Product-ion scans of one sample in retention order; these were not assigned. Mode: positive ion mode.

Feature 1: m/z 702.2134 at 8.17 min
strong (>30%): 429.085 371.102 359.026 355.073 299.061 285.011 267.000 225.042 223.063
medium (5-30%): 268.979

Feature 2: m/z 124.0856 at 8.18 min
strong (>30%): 124.085
medium (5-30%): 107.066 83.065

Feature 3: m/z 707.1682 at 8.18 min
strong (>30%): 707.168
medium (5-30%): 430.091 373.099 372.102 357.066 356.073 355.069 299.063 225.042 223.065

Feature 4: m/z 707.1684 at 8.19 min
strong (>30%): 707.166
medium (5-30%): 431.090 373.102 372.104 371.098 357.066 299.059 225.048 223.062 184.073

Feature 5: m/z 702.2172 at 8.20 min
strong (>30%): 445.122 429.089 371.109 355.068 299.063 297.080 285.011 225.045 223.062 184.071

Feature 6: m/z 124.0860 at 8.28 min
strong (>30%): 124.087
medium (5-30%): 83.059

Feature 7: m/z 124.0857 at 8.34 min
strong (>30%): 124.086
medium (5-30%): 107.060
weak (<5%): 108.041 83.064

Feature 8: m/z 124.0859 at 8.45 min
strong (>30%): 124.086
medium (5-30%): 94.073

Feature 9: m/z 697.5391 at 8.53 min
strong (>30%): 697.541
medium (5-30%): 678.590 677.566 676.561 358.282 301.195 255.217 171.120 159.113 154.068

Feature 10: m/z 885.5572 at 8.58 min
strong (>30%): 885.559 607.260 547.238
medium (5-30%): 608.238 606.247 548.245 519.233 475.228 445.206 419.233

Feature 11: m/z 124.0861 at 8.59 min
strong (>30%): 124.087
medium (5-30%): 83.057

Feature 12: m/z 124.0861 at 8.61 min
strong (>30%): 124.085
medium (5-30%): 123.964
weak (<5%): 124.040 123.096

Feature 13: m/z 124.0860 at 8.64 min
strong (>30%): 124.086
weak (<5%): 83.060

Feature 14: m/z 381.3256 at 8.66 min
strong (>30%): 381.330 171.087
medium (5-30%): 379.388 345.200 211.165 195.053 187.119 161.128 158.078 137.054

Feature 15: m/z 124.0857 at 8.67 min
strong (>30%): 124.086
weak (<5%): 107.043 83.059

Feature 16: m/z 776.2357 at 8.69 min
strong (>30%): 445.121 372.103 371.101 359.025 355.069 299.062 285.008 281.048 225.043 223.063

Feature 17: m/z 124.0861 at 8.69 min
strong (>30%): 124.086
weak (<5%): 83.058

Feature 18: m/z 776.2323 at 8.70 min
strong (>30%): 445.119 372.103 371.102 355.068 299.062
medium (5-30%): 429.089 356.069 297.084 285.010 225.041

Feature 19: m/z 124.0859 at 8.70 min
strong (>30%): 124.086
medium (5-30%): 124.034 123.091
weak (<5%): 124.109

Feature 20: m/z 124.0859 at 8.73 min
strong (>30%): 124.086
weak (<5%): 83.054

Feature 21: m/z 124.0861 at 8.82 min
strong (>30%): 124.086
weak (<5%): 83.057

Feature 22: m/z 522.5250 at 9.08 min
strong (>30%): 522.525
medium (5-30%): 493.509 282.279 107.083 79.052
weak (<5%): 519.461 492.510 254.290 240.271 93.068

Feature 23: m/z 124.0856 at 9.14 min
strong (>30%): 124.086
medium (5-30%): 107.063
weak (<5%): 83.050 82.065

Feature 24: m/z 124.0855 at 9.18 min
strong (>30%): 124.086
weak (<5%): 108.056 105.065

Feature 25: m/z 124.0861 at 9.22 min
strong (>30%): 124.086
medium (5-30%): 83.070

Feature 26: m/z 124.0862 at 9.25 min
strong (>30%): 124.084
medium (5-30%): 84.040
weak (<5%): 107.058

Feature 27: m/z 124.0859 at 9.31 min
strong (>30%): 124.085
medium (5-30%): 112.038

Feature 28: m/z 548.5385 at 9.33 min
strong (>30%): 548.541
medium (5-30%): 545.369 520.548 283.149 282.279 280.259 278.274 254.289 252.270 250.245

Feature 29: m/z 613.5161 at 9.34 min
strong (>30%): 613.513
medium (5-30%): 611.494 610.964 610.529 610.480 610.359 345.298 207.069 200.144 123.041

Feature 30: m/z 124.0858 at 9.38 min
strong (>30%): 124.085
medium (5-30%): 83.058

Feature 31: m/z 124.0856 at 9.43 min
strong (>30%): 124.086
medium (5-30%): 83.058
weak (<5%): 84.044

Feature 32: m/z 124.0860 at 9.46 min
strong (>30%): 124.087
medium (5-30%): 124.062 124.031 123.964 123.090 123.073

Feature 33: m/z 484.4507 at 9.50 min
strong (>30%): 484.451
medium (5-30%): 467.445 467.411 466.446 244.200 109.102 97.080 93.071
weak (<5%): 156.140 107.051

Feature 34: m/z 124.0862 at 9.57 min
strong (>30%): 124.086
weak (<5%): 107.058

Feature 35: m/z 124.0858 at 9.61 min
strong (>30%): 124.087
medium (5-30%): 107.060 83.060

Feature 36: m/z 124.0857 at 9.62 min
strong (>30%): 124.085
medium (5-30%): 124.033 123.964 123.089

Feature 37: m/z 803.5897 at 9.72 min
strong (>30%): 803.597
medium (5-30%): 640.547 639.549 187.035
weak (<5%): 801.569 800.681 731.988 639.491 552.093 277.838

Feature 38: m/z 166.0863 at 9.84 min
strong (>30%): 120.079
medium (5-30%): 149.056 126.081 124.087 121.084 107.045 104.051 93.048 84.044 83.054

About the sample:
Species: Homo sapiens
Acquired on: maXis
Sample: clinical group: healthy; material: feces; extract: methanol-water (1:1); method: reverse phase C18, ESI positive, maXis II
Data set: twin study
